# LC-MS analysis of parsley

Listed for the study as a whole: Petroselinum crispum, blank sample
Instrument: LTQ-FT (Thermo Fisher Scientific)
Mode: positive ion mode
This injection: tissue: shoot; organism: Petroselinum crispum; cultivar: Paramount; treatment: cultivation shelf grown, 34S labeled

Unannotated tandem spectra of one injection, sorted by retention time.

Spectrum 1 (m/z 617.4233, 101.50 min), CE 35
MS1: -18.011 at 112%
  [197.0962:4]
  [207.1621:4]
  [221.1841:10]
  [225.1306:6]
  [235.1685:4]
  [299.3499:5]
  [364.3181:7]
  [379.3795:5]
  [391.3727:4]
  [431.4546:5]
  [525.5060:100]
  [581.6144:15]
  [598.7744:12]
  [599.4560:75]

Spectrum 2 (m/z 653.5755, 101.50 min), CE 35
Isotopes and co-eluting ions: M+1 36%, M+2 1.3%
  [201.0120:21]
  [215.0450:16]
  [271.1115:29]
  [272.0731:17]
  [273.1665:15]
  [333.2586:10]
  [355.3470:22]
  [383.3306:100]
  [389.3408:20]
  [401.1214:43]
  [521.2421:30]
  [593.1862:11]
  [634.8196:27]
  [635.6940:39]

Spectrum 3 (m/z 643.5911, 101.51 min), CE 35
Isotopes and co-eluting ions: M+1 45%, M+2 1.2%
  [259.1454:84]
  [415.2057:58]
  [426.4285:58]
  [459.5321:54]
  [478.8903:67]
  [520.8672:54]
  [527.1415:72]
  [528.0914:85]
  [580.1629:54]
  [608.7067:54]
  [613.2986:67]
  [619.1688:81]
  [626.5468:100]
  [627.7747:54]

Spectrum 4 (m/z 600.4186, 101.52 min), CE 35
  [221.1329:28]
  [233.2750:14]
  [255.1688:14]
  [273.2697:17]
  [299.2675:17]
  [365.4203:13]
  [376.7811:15]
  [391.2209:25]
  [507.5568:17]
  [508.3969:25]
  [563.5964:15]
  [564.4271:37]
  [581.5059:77]
  [582.5094:100]

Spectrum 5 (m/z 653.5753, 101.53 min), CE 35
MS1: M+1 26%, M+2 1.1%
  [201.0355:19]
  [215.1090:17]
  [218.9694:17]
  [271.1975:44]
  [273.0987:18]
  [355.2995:22]
  [369.3003:23]
  [371.3606:19]
  [383.4042:100]
  [389.3337:35]
  [401.4196:25]
  [521.1759:57]
  [634.7732:39]
  [635.7070:72]

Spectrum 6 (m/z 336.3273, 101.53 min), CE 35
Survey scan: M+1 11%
  [135.1036:3]
  [189.1632:3]
  [198.2079:4]
  [212.2507:4]
  [221.1698:3]
  [226.2518:4]
  [252.2650:3]
  [254.2979:3]
  [280.2928:3]
  [301.3390:47]
  [319.3544:100]

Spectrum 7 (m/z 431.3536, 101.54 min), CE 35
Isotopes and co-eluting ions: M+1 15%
  [151.0594:9]
  [165.1209:9]
  [166.9884:100]
  [177.1415:5]
  [181.0213:7]
  [189.1056:7]
  [191.0865:6]
  [193.0686:8]
  [203.0609:7]
  [207.1868:25]
  [221.1408:13]
  [235.0669:7]
  [385.4012:5]
  [413.3942:43]

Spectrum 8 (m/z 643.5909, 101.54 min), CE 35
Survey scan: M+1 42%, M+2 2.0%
  [372.9600:20]
  [434.4565:23]
  [436.0007:26]
  [473.1820:28]
  [479.4369:15]
  [488.7875:26]
  [491.4164:17]
  [506.4072:20]
  [533.8647:19]
  [536.6161:24]
  [563.2663:20]
  [581.4264:19]
  [626.4539:100]
  [627.1672:47]

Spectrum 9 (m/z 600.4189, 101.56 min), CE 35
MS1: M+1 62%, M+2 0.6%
  [195.1266:7]
  [207.1754:13]
  [221.1573:18]
  [273.2752:11]
  [377.3790:10]
  [411.2736:21]
  [415.4899:10]
  [421.4704:8]
  [491.5894:15]
  [509.4268:37]
  [565.3325:20]
  [568.5886:10]
  [582.5121:42]
  [583.4496:100]

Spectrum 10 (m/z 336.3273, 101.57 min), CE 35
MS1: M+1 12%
  [198.1697:4]
  [226.2717:4]
  [238.2859:3]
  [240.2631:5]
  [254.3032:3]
  [301.3193:47]
  [319.2748:100]

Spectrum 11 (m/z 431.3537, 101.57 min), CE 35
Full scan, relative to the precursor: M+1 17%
  [150.9876:9]
  [165.0457:14]
  [166.9960:100]
  [177.0230:5]
  [181.0605:7]
  [189.0699:8]
  [191.1952:6]
  [193.0317:8]
  [203.1135:8]
  [205.2030:5]
  [207.1220:27]
  [217.1593:6]
  [221.1446:14]
  [403.4226:14]

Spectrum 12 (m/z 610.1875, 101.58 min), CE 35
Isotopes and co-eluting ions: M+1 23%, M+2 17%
  [221.1344:4]
  [267.0187:18]
  [281.0947:8]
  [355.0916:100]
  [371.0873:4]
  [531.3553:14]
  [532.4267:6]
  [549.3621:12]
  [550.4752:5]
  [591.3743:14]
  [592.4551:6]

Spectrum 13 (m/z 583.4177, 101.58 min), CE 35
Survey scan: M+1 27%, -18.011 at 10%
  [209.2068:8]
  [221.1518:9]
  [233.2362:8]
  [343.3533:9]
  [389.3942:6]
  [393.1949:7]
  [490.9056:12]
  [491.5980:27]
  [509.5440:10]
  [515.5195:12]
  [537.5110:8]
  [547.4476:10]
  [564.6883:39]
  [565.4389:100]

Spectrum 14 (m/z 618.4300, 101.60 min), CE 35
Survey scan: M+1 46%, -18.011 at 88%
  [221.0443:16]
  [225.1468:14]
  [299.3433:9]
  [352.3295:100]
  [389.1998:13]
  [391.4579:9]
  [472.3604:9]
  [525.4825:35]
  [526.4431:25]
  [538.5012:54]
  [581.6457:13]
  [582.5673:13]
  [599.5010:65]
  [600.5609:78]

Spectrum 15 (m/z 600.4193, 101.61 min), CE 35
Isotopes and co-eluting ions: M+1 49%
  [172.9944:8]
  [207.2350:9]
  [221.2154:16]
  [255.2791:9]
  [319.3700:11]
  [365.2524:8]
  [391.4377:8]
  [411.2440:43]
  [491.4113:22]
  [564.5807:12]
  [565.5491:26]
  [567.6850:9]
  [582.4695:37]
  [583.5645:100]

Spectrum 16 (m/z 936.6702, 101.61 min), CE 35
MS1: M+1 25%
  [402.2080:25]
  [567.5555:44]
  [636.5857:27]
  [639.1891:57]
  [723.7459:41]
  [732.5743:35]
  [751.9938:30]
  [802.2150:27]
  [821.5685:35]
  [877.7640:51]
  [893.5524:41]
  [904.7872:22]
  [918.4424:100]

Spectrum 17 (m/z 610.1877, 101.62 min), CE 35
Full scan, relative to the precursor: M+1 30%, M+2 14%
  [221.1062:5]
  [266.9669:18]
  [281.0835:10]
  [284.9162:3]
  [355.0601:100]
  [371.1212:5]
  [531.4017:10]
  [532.4776:3]
  [549.4551:9]
  [550.5031:3]
  [591.5136:11]

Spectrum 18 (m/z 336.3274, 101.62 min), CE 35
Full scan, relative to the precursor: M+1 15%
  [135.1037:3]
  [198.1920:3]
  [207.1037:3]
  [212.2498:3]
  [226.2580:5]
  [240.1611:4]
  [254.2487:3]
  [266.2572:4]
  [301.3690:45]
  [319.2797:100]

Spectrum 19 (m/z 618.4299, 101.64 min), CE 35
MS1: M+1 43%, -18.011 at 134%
  [207.0954:11]
  [221.1016:22]
  [233.0630:12]
  [337.2990:9]
  [352.3189:100]
  [391.2992:18]
  [472.4176:25]
  [525.4277:29]
  [526.4487:33]
  [538.5081:84]
  [581.4617:16]
  [582.5724:27]
  [599.5650:70]
  [600.5766:92]

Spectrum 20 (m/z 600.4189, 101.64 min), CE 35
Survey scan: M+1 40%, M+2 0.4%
  [209.2123:11]
  [221.2154:18]
  [281.2881:10]
  [299.3240:13]
  [318.3440:11]
  [411.2776:43]
  [419.7869:11]
  [496.3806:10]
  [508.4140:11]
  [509.4243:15]
  [564.3828:17]
  [565.3700:28]
  [582.7254:59]
  [583.6052:100]

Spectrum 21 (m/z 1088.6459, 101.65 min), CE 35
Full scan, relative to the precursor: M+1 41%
  [355.2947:36]
  [403.3351:18]
  [585.5027:38]
  [808.5118:23]
  [905.7180:25]
  [969.5432:17]
  [972.6052:21]
  [988.7428:26]
  [1010.4512:25]
  [1027.6375:19]
  [1030.1465:32]
  [1043.1619:27]
  [1070.0327:100]
  [1072.1880:32]

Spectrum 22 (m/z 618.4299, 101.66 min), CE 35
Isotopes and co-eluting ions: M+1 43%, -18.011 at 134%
  [325.2303:9]
  [352.3354:47]
  [353.3500:46]
  [473.3530:16]
  [505.5000:11]
  [526.2515:10]
  [527.5736:16]
  [539.4683:21]
  [545.3080:11]
  [559.5671:11]
  [570.3163:12]
  [600.7009:41]
  [601.5698:100]
  [603.3112:12]

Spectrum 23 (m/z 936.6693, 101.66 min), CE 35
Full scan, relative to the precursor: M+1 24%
  [658.1066:41]
  [675.6319:56]
  [685.4990:71]
  [694.9908:53]
  [821.8192:56]
  [836.6335:71]
  [876.0703:51]
  [877.3119:100]
  [889.0731:66]
  [893.0368:56]
  [894.7251:76]
  [917.7843:41]
  [918.8062:87]

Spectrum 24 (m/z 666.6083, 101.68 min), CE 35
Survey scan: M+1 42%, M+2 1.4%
  [447.4399:12]
  [496.4252:21]
  [502.7407:12]
  [533.8220:15]
  [535.2721:11]
  [562.3713:13]
  [589.3890:11]
  [599.7890:22]
  [613.7803:11]
  [634.6122:39]
  [647.8182:32]
  [648.5064:100]
  [649.1943:91]
  [650.3287:18]

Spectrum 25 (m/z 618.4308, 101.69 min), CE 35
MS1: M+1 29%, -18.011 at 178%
  [221.1956:12]
  [286.1834:9]
  [299.2712:15]
  [325.2171:8]
  [337.3712:8]
  [352.3420:72]
  [378.3958:8]
  [391.2682:13]
  [525.5488:21]
  [526.3156:17]
  [538.3384:34]
  [581.6723:9]
  [599.5623:71]
  [600.5474:100]

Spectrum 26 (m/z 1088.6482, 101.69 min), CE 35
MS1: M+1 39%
  [355.1437:54]
  [428.9942:29]
  [526.8534:35]
  [611.2349:100]
  [654.4071:54]
  [707.7324:51]
  [759.1787:57]
  [906.6049:41]
  [1043.3191:32]
  [1053.0493:29]

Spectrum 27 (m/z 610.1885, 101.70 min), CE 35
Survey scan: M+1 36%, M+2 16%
  [221.1030:5]
  [267.0637:16]
  [281.1567:9]
  [355.0782:100]
  [371.0818:4]
  [531.3060:3]
  [549.3170:3]
  [591.4645:4]

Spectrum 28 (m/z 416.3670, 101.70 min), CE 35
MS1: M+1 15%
  [135.0484:5]
  [149.9711:13]
  [150.9550:55]
  [152.0495:14]
  [163.0533:6]
  [164.0459:18]
  [173.0137:5]
  [177.0382:10]
  [191.0788:100]
  [205.1201:11]
  [373.4269:12]
  [387.4220:3]

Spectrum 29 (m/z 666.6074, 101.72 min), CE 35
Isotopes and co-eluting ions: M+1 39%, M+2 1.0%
  [285.3472:20]
  [308.0353:11]
  [324.7289:18]
  [457.3756:12]
  [472.2335:11]
  [580.4553:15]
  [617.4454:14]
  [618.1170:14]
  [622.5266:11]
  [631.2313:14]
  [634.6573:17]
  [638.5817:30]
  [648.1844:100]
  [648.9843:78]

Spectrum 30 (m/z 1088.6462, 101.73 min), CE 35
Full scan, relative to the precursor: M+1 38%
  [371.4048:78]
  [455.3065:60]
  [468.7561:72]
  [720.5674:47]
  [731.7784:42]
  [737.3475:69]
  [759.6369:33]
  [961.5962:65]
  [1024.5059:100]
  [1026.0448:37]
  [1044.2468:51]
  [1047.2611:60]
  [1051.0049:51]
  [1070.4518:83]

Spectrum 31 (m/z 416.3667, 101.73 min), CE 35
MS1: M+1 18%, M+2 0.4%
  [135.0149:5]
  [149.9841:13]
  [150.9852:54]
  [151.9813:13]
  [162.9939:6]
  [164.0070:16]
  [172.9626:5]
  [177.0172:10]
  [191.0341:100]
  [205.0665:12]
  [373.3123:13]
  [387.4344:4]

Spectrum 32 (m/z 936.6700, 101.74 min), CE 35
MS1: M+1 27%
  [457.5009:22]
  [579.9213:31]
  [623.7022:49]
  [656.8405:28]
  [657.5646:38]
  [747.9745:100]
  [762.6243:38]
  [841.5460:33]
  [876.5467:22]
  [890.1138:28]
  [892.5150:39]
  [907.6417:22]
  [918.6954:42]

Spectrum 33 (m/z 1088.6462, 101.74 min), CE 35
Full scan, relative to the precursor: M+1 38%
  [518.7177:75]
  [751.7808:71]
  [780.5280:44]
  [890.1116:82]
  [918.8777:71]
  [1041.9595:48]
  [1072.3435:100]

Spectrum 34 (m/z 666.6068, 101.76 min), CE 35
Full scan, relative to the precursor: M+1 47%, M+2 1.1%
  [225.2709:10]
  [336.4120:15]
  [438.4073:8]
  [477.4079:9]
  [486.3878:7]
  [551.5312:9]
  [554.2529:7]
  [599.5378:9]
  [610.4977:14]
  [617.3148:17]
  [620.3705:11]
  [634.3815:13]
  [648.5507:100]
  [649.4440:24]

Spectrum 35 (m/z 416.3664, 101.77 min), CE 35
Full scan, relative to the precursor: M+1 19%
  [134.9643:5]
  [150.0376:13]
  [150.9807:52]
  [152.0275:15]
  [163.0240:6]
  [164.0612:17]
  [173.1010:5]
  [177.0971:8]
  [191.0697:100]
  [205.0781:12]
  [373.3746:15]

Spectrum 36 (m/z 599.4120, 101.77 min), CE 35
  [221.1820:21]
  [237.2043:8]
  [291.2756:18]
  [299.2328:10]
  [353.4116:7]
  [373.3724:7]
  [391.4047:15]
  [419.4417:12]
  [431.4106:16]
  [441.4854:7]
  [443.3192:7]
  [507.4833:25]
  [563.5461:16]
  [581.3783:100]

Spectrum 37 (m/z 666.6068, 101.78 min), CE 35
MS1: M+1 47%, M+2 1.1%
  [405.2000:7]
  [406.9575:14]
  [434.9657:8]
  [480.0981:6]
  [535.4223:7]
  [593.7598:7]
  [608.1793:8]
  [609.3892:8]
  [623.8199:7]
  [631.5527:8]
  [635.5688:11]
  [643.3591:7]
  [649.4316:100]
  [650.5375:13]

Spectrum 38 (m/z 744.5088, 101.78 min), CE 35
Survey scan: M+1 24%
  [337.1440:8]
  [490.3304:6]
  [491.6538:10]
  [509.4888:15]
  [527.5397:39]
  [545.3732:78]
  [563.2452:78]
  [684.5968:6]
  [691.5157:6]
  [700.9205:9]
  [709.3893:72]
  [725.5131:37]
  [726.9625:100]
  [727.6142:94]

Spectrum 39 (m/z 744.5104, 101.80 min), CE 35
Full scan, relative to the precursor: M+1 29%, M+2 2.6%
  [277.2378:9]
  [295.2870:4]
  [373.2168:4]
  [509.5674:15]
  [527.4565:53]
  [545.4289:89]
  [563.2953:69]
  [571.4146:4]
  [610.3973:5]
  [679.6853:4]
  [709.3970:65]
  [725.6046:21]
  [726.6247:40]
  [727.4522:100]

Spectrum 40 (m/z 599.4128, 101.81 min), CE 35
  [221.1943:22]
  [287.2513:10]
  [291.2130:14]
  [313.3541:11]
  [377.2589:15]
  [391.4163:14]
  [419.3972:13]
  [431.3342:18]
  [507.4965:29]
  [539.4471:13]
  [541.6389:16]
  [563.3718:22]
  [580.8768:34]
  [581.5831:100]

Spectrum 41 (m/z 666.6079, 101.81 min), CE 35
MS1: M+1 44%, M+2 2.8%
  [337.2363:5]
  [395.8279:5]
  [415.4470:6]
  [499.4519:4]
  [574.1094:7]
  [598.4295:5]
  [609.6277:5]
  [618.2841:7]
  [622.6852:5]
  [630.6828:4]
  [631.5071:4]
  [632.5653:8]
  [649.4668:100]
  [650.5504:12]

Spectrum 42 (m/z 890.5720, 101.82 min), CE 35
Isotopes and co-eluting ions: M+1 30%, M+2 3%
  [472.7811:65]
  [473.7928:100]
  [524.4594:33]
  [552.5652:35]
  [553.6910:92]
  [554.8246:27]
  [569.7535:19]
  [641.4030:23]
  [679.3049:27]
  [836.4938:24]
  [846.3071:19]
  [847.3925:29]
  [855.6274:37]
  [871.8589:92]

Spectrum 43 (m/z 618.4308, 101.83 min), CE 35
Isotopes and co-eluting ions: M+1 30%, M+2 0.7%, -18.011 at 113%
  [287.3385:10]
  [311.2538:16]
  [352.3735:28]
  [353.3461:38]
  [366.3375:15]
  [369.2123:10]
  [390.2976:22]
  [392.4146:10]
  [445.5103:11]
  [473.5204:11]
  [539.4714:35]
  [559.7923:11]
  [600.5172:20]
  [601.5068:100]

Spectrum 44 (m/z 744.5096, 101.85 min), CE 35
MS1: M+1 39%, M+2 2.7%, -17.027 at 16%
  [491.4821:4]
  [509.5137:6]
  [527.5368:45]
  [545.4114:60]
  [562.7941:9]
  [563.4405:45]
  [691.3892:10]
  [709.4667:37]
  [725.8417:8]
  [727.3078:100]

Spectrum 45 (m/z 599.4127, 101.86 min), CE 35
  [221.1145:23]
  [235.2800:7]
  [299.2738:10]
  [365.3134:9]
  [377.3223:7]
  [391.3387:19]
  [413.3571:8]
  [419.3998:11]
  [431.4726:12]
  [507.4235:34]
  [541.5380:8]
  [563.5148:22]
  [580.6353:18]
  [581.5020:100]

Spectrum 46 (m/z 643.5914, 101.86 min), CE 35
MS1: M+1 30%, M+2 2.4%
  [297.2850:8]
  [355.2540:11]
  [370.9534:13]
  [434.1755:8]
  [460.1754:10]
  [471.6651:8]
  [511.5782:8]
  [546.4305:11]
  [585.7750:14]
  [597.6152:15]
  [602.5971:13]
  [611.6957:16]
  [625.4789:100]
  [626.2641:29]

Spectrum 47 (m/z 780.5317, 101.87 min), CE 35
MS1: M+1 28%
  [564.5842:57]
  [571.5039:47]
  [591.8372:43]
  [593.6210:51]
  [598.5391:70]
  [618.4099:47]
  [699.3500:47]
  [705.7005:63]
  [712.8437:64]
  [719.0005:55]
  [721.1498:49]
  [727.5527:77]
  [761.6859:100]
  [762.6758:85]

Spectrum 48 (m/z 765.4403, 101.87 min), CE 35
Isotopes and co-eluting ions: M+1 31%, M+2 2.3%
  [335.3840:8]
  [342.2458:7]
  [393.1185:7]
  [519.7299:6]
  [576.5572:7]
  [585.5390:70]
  [601.4966:77]
  [676.2950:7]
  [715.1834:8]
  [721.8536:8]
  [729.0829:6]
  [746.6930:31]
  [747.3114:100]
  [748.2946:22]

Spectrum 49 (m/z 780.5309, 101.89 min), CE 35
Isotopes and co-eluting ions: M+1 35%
  [343.2950:18]
  [403.4145:29]
  [528.5432:15]
  [555.4666:21]
  [615.3817:16]
  [616.9577:15]
  [645.2571:15]
  [667.5893:14]
  [713.5865:25]
  [720.5349:15]
  [744.9958:12]
  [750.0142:17]
  [761.9128:100]
  [770.6429:17]

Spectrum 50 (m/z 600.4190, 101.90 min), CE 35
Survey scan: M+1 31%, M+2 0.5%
  [221.1021:30]
  [222.1239:11]
  [237.2706:12]
  [255.2532:11]
  [285.2792:13]
  [352.2349:24]
  [378.3883:17]
  [419.4868:13]
  [444.7974:11]
  [507.4429:13]
  [508.5695:17]
  [520.5433:18]
  [581.7294:100]
  [582.5801:65]

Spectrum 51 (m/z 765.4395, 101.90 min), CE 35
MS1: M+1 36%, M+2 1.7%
  [393.3281:8]
  [428.1998:8]
  [494.0066:16]
  [585.5213:41]
  [591.8022:8]
  [601.5479:68]
  [680.4151:13]
  [696.8686:12]
  [721.7543:7]
  [729.4202:21]
  [730.0311:8]
  [746.6241:26]
  [747.3190:100]
  [748.3962:19]

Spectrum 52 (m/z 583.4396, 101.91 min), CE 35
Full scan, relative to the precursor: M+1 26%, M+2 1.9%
  [367.4543:6]
  [393.3432:5]
  [407.3820:5]
  [463.5357:5]
  [473.4384:20]
  [485.4584:5]
  [491.4713:62]
  [499.5078:5]
  [509.4785:29]
  [513.4647:5]
  [527.4975:8]
  [529.5473:5]
  [547.4217:10]
  [565.4755:100]

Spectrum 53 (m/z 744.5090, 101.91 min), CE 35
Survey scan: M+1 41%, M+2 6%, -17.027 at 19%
  [509.5481:4]
  [527.5513:16]
  [545.4594:28]
  [563.3079:26]
  [565.6165:4]
  [581.6741:4]
  [583.5593:100]
  [691.5944:5]
  [709.3394:26]
  [726.7535:10]
  [727.3647:58]

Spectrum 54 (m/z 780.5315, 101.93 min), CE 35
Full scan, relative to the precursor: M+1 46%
  [333.2069:38]
  [369.2378:48]
  [555.3527:29]
  [587.4188:49]
  [589.8084:45]
  [596.6280:31]
  [615.7323:29]
  [651.6400:26]
  [719.6584:23]
  [720.7665:25]
  [734.0651:31]
  [735.3428:35]
  [761.6722:100]
  [762.8116:95]

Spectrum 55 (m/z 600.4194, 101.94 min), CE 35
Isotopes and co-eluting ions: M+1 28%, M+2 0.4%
  [209.2455:16]
  [221.1514:38]
  [299.0441:26]
  [305.2677:15]
  [313.2432:18]
  [352.3812:33]
  [379.1688:22]
  [507.4124:33]
  [508.4417:17]
  [520.5195:13]
  [541.5514:13]
  [564.5322:34]
  [581.4758:100]
  [582.5865:99]

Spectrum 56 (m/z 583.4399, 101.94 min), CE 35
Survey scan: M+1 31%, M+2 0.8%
  [367.4024:5]
  [381.4194:5]
  [393.4681:5]
  [395.4620:5]
  [409.3531:5]
  [473.4944:21]
  [485.4459:5]
  [491.4625:69]
  [509.4721:26]
  [513.3611:7]
  [527.5717:7]
  [529.5213:5]
  [547.5293:12]
  [565.5610:100]

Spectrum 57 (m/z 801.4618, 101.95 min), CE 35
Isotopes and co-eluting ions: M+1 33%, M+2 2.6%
  [326.0639:7]
  [505.5363:7]
  [507.4544:18]
  [523.3203:100]
  [535.7548:10]
  [547.4485:10]
  [550.3071:9]
  [567.5493:8]
  [595.2627:19]
  [670.6993:8]
  [742.7603:10]
  [765.6352:7]
  [782.5422:47]
  [783.5817:9]

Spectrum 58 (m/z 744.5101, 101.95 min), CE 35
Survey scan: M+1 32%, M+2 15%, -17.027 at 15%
  [509.5746:4]
  [527.4661:15]
  [545.3881:23]
  [563.2943:23]
  [565.6075:3]
  [581.7427:5]
  [583.5398:100]
  [691.5515:7]
  [709.5799:19]
  [726.7001:6]
  [727.3517:33]

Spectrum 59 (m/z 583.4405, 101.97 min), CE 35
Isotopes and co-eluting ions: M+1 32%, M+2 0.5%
  [325.2982:5]
  [335.2742:5]
  [379.4339:5]
  [395.4807:5]
  [421.4796:6]
  [473.3859:24]
  [491.4756:73]
  [509.5436:33]
  [513.5101:6]
  [527.5568:7]
  [529.5948:5]
  [547.4894:12]
  [564.8856:8]
  [565.4890:100]

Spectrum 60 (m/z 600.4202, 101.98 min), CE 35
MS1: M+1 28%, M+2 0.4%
  [221.1006:18]
  [233.2354:11]
  [299.1912:20]
  [392.4271:12]
  [415.4299:15]
  [432.4188:16]
  [481.5728:11]
  [490.4386:12]
  [507.3643:14]
  [508.4727:11]
  [520.3069:12]
  [564.6240:17]
  [581.4872:78]
  [582.5007:100]

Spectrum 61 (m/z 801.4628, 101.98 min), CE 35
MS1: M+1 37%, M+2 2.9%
  [508.2613:42]
  [509.2427:13]
  [521.4185:27]
  [522.7327:25]
  [523.3672:100]
  [531.3845:11]
  [535.4075:41]
  [549.9002:20]
  [595.4965:24]
  [741.7397:26]
  [744.3793:14]
  [782.4980:39]
  [783.5671:37]
  [784.8640:12]

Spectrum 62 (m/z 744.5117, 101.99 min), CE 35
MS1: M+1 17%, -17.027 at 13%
  [509.6063:5]
  [527.4589:18]
  [545.3829:29]
  [563.3367:22]
  [565.6129:5]
  [581.6071:4]
  [583.5507:100]
  [673.5659:4]
  [691.6290:7]
  [709.3898:22]
  [726.7369:5]
  [727.3999:28]

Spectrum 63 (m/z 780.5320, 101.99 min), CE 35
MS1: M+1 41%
  [391.1049:25]
  [447.1381:42]
  [450.3288:24]
  [475.4896:24]
  [525.3611:30]
  [590.5897:44]
  [617.4780:100]
  [657.7833:25]
  [664.4735:57]
  [692.3955:24]
  [735.5005:64]
  [745.4660:68]
  [762.5058:33]
  [763.7256:92]

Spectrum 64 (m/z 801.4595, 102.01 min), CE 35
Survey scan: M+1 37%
  [503.7056:16]
  [507.1533:33]
  [508.3533:57]
  [509.2222:9]
  [521.7155:28]
  [522.7972:17]
  [523.4277:100]
  [549.4239:17]
  [550.4304:40]
  [595.2833:26]
  [630.9053:8]
  [782.5355:88]
  [783.5261:29]
  [784.3291:12]

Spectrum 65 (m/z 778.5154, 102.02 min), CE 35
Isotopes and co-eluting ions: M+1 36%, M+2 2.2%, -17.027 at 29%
  [460.8986:13]
  [581.5817:14]
  [585.7194:21]
  [630.0467:17]
  [638.2530:15]
  [647.9844:13]
  [703.6226:16]
  [714.3029:15]
  [719.8881:67]
  [725.6260:14]
  [731.6163:15]
  [746.3802:19]
  [759.6943:100]
  [760.4644:45]

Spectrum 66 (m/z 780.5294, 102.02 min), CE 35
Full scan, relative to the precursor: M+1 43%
  [421.2204:12]
  [424.0336:12]
  [497.4309:18]
  [587.3555:15]
  [599.5365:35]
  [617.4730:100]
  [639.6401:12]
  [647.5624:12]
  [689.5675:16]
  [705.5225:16]
  [731.5556:24]
  [749.1890:13]
  [762.6220:42]
  [763.5677:80]

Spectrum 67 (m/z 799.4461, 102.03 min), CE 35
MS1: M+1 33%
  [319.2623:3]
  [333.2684:4]
  [503.0693:6]
  [503.6865:5]
  [507.3257:84]
  [519.3404:10]
  [520.3904:10]
  [521.3900:23]
  [549.3694:39]
  [551.5608:5]
  [673.1742:6]
  [739.5860:7]
  [771.7355:4]
  [781.5615:100]

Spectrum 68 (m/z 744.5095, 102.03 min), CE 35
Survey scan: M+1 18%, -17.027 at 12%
  [295.2844:5]
  [491.5284:5]
  [509.5391:10]
  [527.4414:47]
  [545.3885:56]
  [563.2801:33]
  [565.5884:4]
  [581.4734:4]
  [583.5104:100]
  [673.5499:5]
  [691.5140:10]
  [709.4181:26]
  [726.8993:11]
  [727.5865:36]

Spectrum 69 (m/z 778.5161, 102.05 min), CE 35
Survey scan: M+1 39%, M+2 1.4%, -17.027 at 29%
  [283.3206:25]
  [300.9911:46]
  [438.2453:44]
  [532.9201:29]
  [554.7383:49]
  [587.5432:32]
  [593.8016:26]
  [599.4005:37]
  [641.6601:32]
  [719.5075:68]
  [732.1663:40]
  [759.6003:59]
  [760.6467:100]
  [762.1719:48]

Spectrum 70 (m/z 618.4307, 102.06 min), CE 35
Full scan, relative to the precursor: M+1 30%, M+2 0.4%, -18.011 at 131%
  [207.1588:9]
  [221.1038:15]
  [225.1739:8]
  [352.2906:100]
  [365.3373:14]
  [391.3445:14]
  [472.3749:9]
  [525.4478:33]
  [526.5078:29]
  [538.4698:35]
  [581.5358:7]
  [599.5497:46]
  [600.5224:77]
  [603.3058:8]

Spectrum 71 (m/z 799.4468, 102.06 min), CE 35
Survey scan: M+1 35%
  [331.3585:9]
  [335.1373:4]
  [359.2639:5]
  [429.1173:4]
  [507.3105:100]
  [521.4321:21]
  [549.4655:55]
  [587.4974:4]
  [623.7094:5]
  [663.3948:10]
  [757.9638:4]
  [762.6617:6]
  [767.1846:9]
  [781.4792:82]

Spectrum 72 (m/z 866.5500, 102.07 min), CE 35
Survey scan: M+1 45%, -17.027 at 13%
  [430.3198:23]
  [532.2502:35]
  [547.3591:33]
  [556.5308:28]
  [581.3666:23]
  [653.9388:23]
  [667.4246:30]
  [701.6597:28]
  [806.2468:26]
  [821.0617:36]
  [830.9215:42]
  [847.5219:57]
  [848.3987:100]
  [849.2399:49]

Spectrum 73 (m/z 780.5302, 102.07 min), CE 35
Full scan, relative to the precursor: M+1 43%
  [313.9319:26]
  [398.1710:24]
  [461.5215:23]
  [495.4838:30]
  [578.4427:28]
  [599.5190:46]
  [600.7896:23]
  [617.4326:43]
  [698.6157:46]
  [701.1087:22]
  [714.6064:24]
  [735.3832:25]
  [762.9965:100]
  [763.8373:69]

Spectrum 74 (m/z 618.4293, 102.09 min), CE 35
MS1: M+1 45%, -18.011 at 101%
  [209.1228:10]
  [221.0788:22]
  [345.1728:9]
  [352.3383:100]
  [365.1659:9]
  [389.3293:12]
  [472.3394:12]
  [524.8604:14]
  [525.4749:33]
  [526.4738:22]
  [538.5560:36]
  [599.4348:52]
  [600.5539:69]
  [603.5203:11]

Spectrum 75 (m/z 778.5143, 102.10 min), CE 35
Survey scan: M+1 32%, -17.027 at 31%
  [527.6313:12]
  [559.1829:13]
  [565.1719:12]
  [584.7798:17]
  [585.4896:18]
  [614.4742:15]
  [615.8088:18]
  [634.2308:12]
  [657.4756:17]
  [714.6367:13]
  [717.6988:24]
  [742.5938:21]
  [759.4768:28]
  [760.5659:100]

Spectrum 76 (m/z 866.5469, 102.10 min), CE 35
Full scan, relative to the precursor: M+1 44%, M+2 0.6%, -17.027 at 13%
  [484.5739:7]
  [486.5317:14]
  [553.5150:15]
  [569.3586:10]
  [609.5679:8]
  [685.3741:7]
  [701.8560:16]
  [715.4733:13]
  [731.4810:8]
  [756.8652:8]
  [807.7477:7]
  [817.5563:9]
  [820.5144:7]
  [849.1410:100]

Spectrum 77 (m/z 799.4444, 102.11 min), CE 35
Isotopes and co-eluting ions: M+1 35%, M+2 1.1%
  [344.6863:6]
  [496.7279:9]
  [503.3148:12]
  [507.3141:100]
  [519.4681:10]
  [521.4459:21]
  [545.6008:4]
  [549.3456:47]
  [604.4166:4]
  [622.2969:6]
  [667.4648:5]
  [701.6939:6]
  [780.5739:30]
  [781.6920:32]

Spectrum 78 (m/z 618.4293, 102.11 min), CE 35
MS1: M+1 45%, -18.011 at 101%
  [221.2645:13]
  [277.1395:9]
  [337.3977:16]
  [352.2870:100]
  [353.3191:76]
  [390.8001:16]
  [525.2314:9]
  [526.4219:22]
  [527.5264:30]
  [539.5263:20]
  [558.7651:9]
  [583.5353:13]
  [600.6519:62]
  [601.5812:69]

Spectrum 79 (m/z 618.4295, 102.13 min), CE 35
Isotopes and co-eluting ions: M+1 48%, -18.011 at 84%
  [221.1082:22]
  [311.2933:10]
  [352.2914:100]
  [378.4130:14]
  [389.4540:12]
  [431.4801:8]
  [525.4805:45]
  [526.5236:51]
  [538.5002:44]
  [581.5320:10]
  [582.4806:18]
  [599.4964:62]
  [600.4747:74]
  [603.4507:15]

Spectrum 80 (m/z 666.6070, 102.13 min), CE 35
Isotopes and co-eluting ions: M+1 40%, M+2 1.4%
  [580.1495:13]
  [599.3130:22]
  [606.2497:65]
  [607.9528:36]
  [608.6218:51]
  [610.6269:11]
  [617.0635:12]
  [622.0743:11]
  [635.4216:14]
  [638.4103:100]
  [639.3592:15]
  [647.3920:17]
  [648.3749:62]
  [649.3188:28]

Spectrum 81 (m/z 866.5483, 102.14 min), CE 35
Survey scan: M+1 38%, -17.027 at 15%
  [485.4742:8]
  [487.2321:8]
  [521.3516:6]
  [599.7854:11]
  [639.5034:8]
  [662.6998:8]
  [685.4919:12]
  [732.5968:9]
  [749.7311:9]
  [802.3677:11]
  [807.6996:9]
  [847.4462:15]
  [848.5146:22]
  [849.2469:100]

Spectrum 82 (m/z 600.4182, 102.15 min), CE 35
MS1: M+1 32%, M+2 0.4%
  [221.1460:22]
  [221.8793:9]
  [352.3821:7]
  [358.7609:7]
  [363.1340:7]
  [366.3160:8]
  [391.6948:8]
  [458.3486:13]
  [491.4634:10]
  [509.5836:20]
  [565.6199:15]
  [582.5120:45]
  [583.5308:100]
  [584.4942:7]

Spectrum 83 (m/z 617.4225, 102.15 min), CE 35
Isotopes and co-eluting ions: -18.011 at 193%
  [203.2382:4]
  [209.1764:4]
  [221.0398:18]
  [223.2573:4]
  [299.2396:3]
  [377.3702:5]
  [391.3291:7]
  [431.4383:5]
  [523.3339:4]
  [525.3879:100]
  [559.4526:7]
  [563.4693:3]
  [581.4279:15]
  [599.3477:85]

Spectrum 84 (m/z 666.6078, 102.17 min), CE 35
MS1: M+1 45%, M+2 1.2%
  [488.4370:15]
  [562.5554:15]
  [578.4271:16]
  [603.5963:25]
  [606.4445:100]
  [608.4693:63]
  [617.5391:52]
  [620.1722:16]
  [623.0427:18]
  [630.3626:25]
  [638.4951:60]
  [647.9426:29]
  [648.6520:89]
  [649.4148:44]

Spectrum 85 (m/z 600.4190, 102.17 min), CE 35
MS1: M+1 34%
  [193.0395:8]
  [221.2551:13]
  [261.3075:10]
  [286.3569:8]
  [375.3336:10]
  [377.4498:7]
  [391.4243:14]
  [482.1265:10]
  [509.5199:20]
  [543.4175:10]
  [565.5350:16]
  [567.4865:8]
  [582.7125:50]
  [583.5648:100]

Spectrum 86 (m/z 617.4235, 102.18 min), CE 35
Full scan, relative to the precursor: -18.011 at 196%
  [209.0633:4]
  [221.2014:17]
  [225.2450:6]
  [231.1723:6]
  [299.1806:7]
  [391.4136:8]
  [431.3697:6]
  [511.4898:5]
  [525.5450:100]
  [541.2313:4]
  [563.6362:5]
  [581.4709:21]
  [598.6594:18]
  [599.5304:78]

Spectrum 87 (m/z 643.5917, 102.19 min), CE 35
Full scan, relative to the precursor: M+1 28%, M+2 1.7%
  [355.1508:11]
  [370.3610:12]
  [372.1269:20]
  [509.1054:15]
  [551.1918:10]
  [569.3071:10]
  [597.5515:10]
  [599.4028:30]
  [605.4281:12]
  [607.7447:12]
  [611.7775:27]
  [615.4839:29]
  [625.4924:100]
  [626.1990:12]

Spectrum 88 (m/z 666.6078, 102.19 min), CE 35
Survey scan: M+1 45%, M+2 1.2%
  [307.0419:6]
  [311.3758:9]
  [325.2595:8]
  [337.2930:17]
  [359.1820:9]
  [389.3868:6]
  [406.9442:6]
  [517.4040:7]
  [621.4716:9]
  [631.5211:8]
  [639.9708:8]
  [649.3808:100]
  [650.8890:7]
  [653.6523:6]

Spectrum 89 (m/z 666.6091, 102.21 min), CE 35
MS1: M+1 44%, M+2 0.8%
  [324.7783:59]
  [427.2725:21]
  [599.4493:22]
  [606.4636:45]
  [608.3780:28]
  [609.3411:27]
  [617.3471:100]
  [622.5809:25]
  [630.5960:24]
  [635.5115:29]
  [638.3689:36]
  [647.6032:21]
  [648.6338:81]
  [649.5495:32]

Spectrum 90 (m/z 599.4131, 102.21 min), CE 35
  [207.2080:13]
  [209.1698:16]
  [221.1631:39]
  [299.2903:12]
  [311.2346:10]
  [377.3784:10]
  [391.3170:31]
  [419.4349:19]
  [431.4240:27]
  [507.4671:27]
  [543.3890:17]
  [563.4346:18]
  [581.0374:27]
  [581.6483:100]

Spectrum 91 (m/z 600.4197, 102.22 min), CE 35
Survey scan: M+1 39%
  [221.1242:12]
  [271.2177:7]
  [321.2426:10]
  [347.3801:8]
  [353.3631:10]
  [363.2666:7]
  [375.4214:7]
  [378.3819:10]
  [420.6628:9]
  [509.5132:18]
  [565.0002:21]
  [565.6592:8]
  [582.7990:46]
  [583.5834:100]
